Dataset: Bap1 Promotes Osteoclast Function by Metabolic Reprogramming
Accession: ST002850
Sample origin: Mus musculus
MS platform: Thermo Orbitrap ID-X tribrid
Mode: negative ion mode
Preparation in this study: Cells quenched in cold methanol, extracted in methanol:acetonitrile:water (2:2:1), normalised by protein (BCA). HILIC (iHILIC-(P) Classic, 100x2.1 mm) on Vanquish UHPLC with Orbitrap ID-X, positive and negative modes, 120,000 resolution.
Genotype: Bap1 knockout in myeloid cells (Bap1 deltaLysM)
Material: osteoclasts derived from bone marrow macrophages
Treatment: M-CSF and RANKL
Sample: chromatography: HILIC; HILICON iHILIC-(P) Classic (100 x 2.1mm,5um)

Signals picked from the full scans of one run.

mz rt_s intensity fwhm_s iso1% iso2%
311.222 54 2.3e4 8 - -
111.020 54 2.0e4 13 - -
243.124 54 1.8e4 20 - -
117.019 54 1.8e4 15 - -
110.025 54 1.7e4 18 - -
201.113 56 3.9e4 12 - -
159.128 56 3.1e4 5 - -
130.087 56 3.0e4 49 - -
188.047 56 3.0e4 7 - -
96.977 56 2.8e4 52 - -
237.125 56 2.3e4 17 - -
215.129 56 2.0e4 8 - -
177.092 57 3.9e4 8 - -
199.134 57 3.6e4 8 - -
227.129 57 3.5e4 12 - -
124.015 57 3.5e4 5 - -
121.041 57 2.8e4 35 - -
747.511 57 2.3e4 8 - -
199.062 57 2.2e4 15 - -
215.111 57 1.9e4 10 - -
125.097 57 1.7e4 10 - -
115.051 57 1.7e4 22 - -
333.112 59 3.6e4 7 - -
185.082 59 2.2e4 20 - -
201.150 59 1.8e4 7 - -
91.040 59 1.5e4 42 - -
183.103 61 3.5e4 8 - -
137.024 61 3.4e4 5 - -
738.504 61 2.5e4 8 47 -
93.035 61 2.5e4 10 - -
199.098 61 2.5e4 12 - -
720.497 61 2.4e4 7 - -
404.150 61 1.8e4 13 - -
173.082 61 1.8e4 13 - -
127.015 61 1.7e4 13 - -
203.092 61 1.3e4 20 - -
100.986 61 9.3e3 25 - -
149.061 62 4.0e4 7 - -
216.045 62 3.3e4 7 - -
164.039 62 3.2e4 7 - -
131.071 62 3.2e4 10 - -
710.317 62 2.7e4 8 - -
108.020 62 2.5e4 5 - -
740.327 62 2.4e4 8 - -
485.069 62 2.1e4 7 - -
417.214 62 2.1e4 7 - -
218.986 62 2.0e4 7 - -
202.029 62 1.9e4 13 - -
201.077 62 1.2e4 7 - -
154.087 62 1.1e4 20 - -
206.082 62 1.0e4 12 - -
181.087 62 7.8e3 10 - -
356.280 64 3.8e4 8 - -
239.060 64 3.5e4 8 - -
212.835 64 3.4e4 5 - -
434.266 64 3.3e4 5 - -
223.028 64 3.2e4 10 - -
746.516 64 3.1e4 10 - -
329.047 64 3.0e4 5 - -
684.260 64 2.9e4 7 - -
285.222 64 2.9e4 7 - -
400.306 64 2.8e4 7 - -
169.087 64 2.8e4 12 - -
384.312 64 2.6e4 5 - -
214.833 64 2.4e4 7 - -
607.388 64 2.3e4 7 - -
156.013 64 2.3e4 7 - -
214.029 64 2.0e4 10 - -
215.093 64 1.8e4 13 - -
682.279 64 1.8e4 8 - -
585.343 64 1.7e4 8 - -
196.984 64 1.7e4 7 - -
232.029 64 1.7e4 8 - -
313.078 64 1.5e4 8 - -
403.307 64 1.2e4 7 - -
372.160 64 1.2e4 8 - -
124.040 64 1.1e4 18 - -
113.061 64 1.1e4 24 - -
175.061 64 1.1e4 24 - -
77.014 64 9.1e3 15 - -
102.020 64 8.7e3 15 - -
552.272 66 4.0e4 7 34 -
159.066 66 4.0e4 20 - -
143.071 66 3.9e4 13 - -
219.175 66 3.6e4 7 - -
870.579 66 3.5e4 12 44 -
396.348 66 3.1e4 8 - -
241.120 66 3.1e4 7 - -
375.275 66 3.0e4 7 - -
247.170 66 2.8e4 7 - -
247.044 66 2.8e4 5 - -
211.134 66 2.8e4 7 - -
846.585 66 2.8e4 13 - -
361.187 66 2.5e4 5 - -
133.066 66 2.4e4 7 - -
840.536 66 2.4e4 15 - -
125.900 66 2.1e4 10 - -
171.066 66 1.8e4 17 - -
155.071 66 1.8e4 28 - -
125.899 66 1.7e4 10 - -
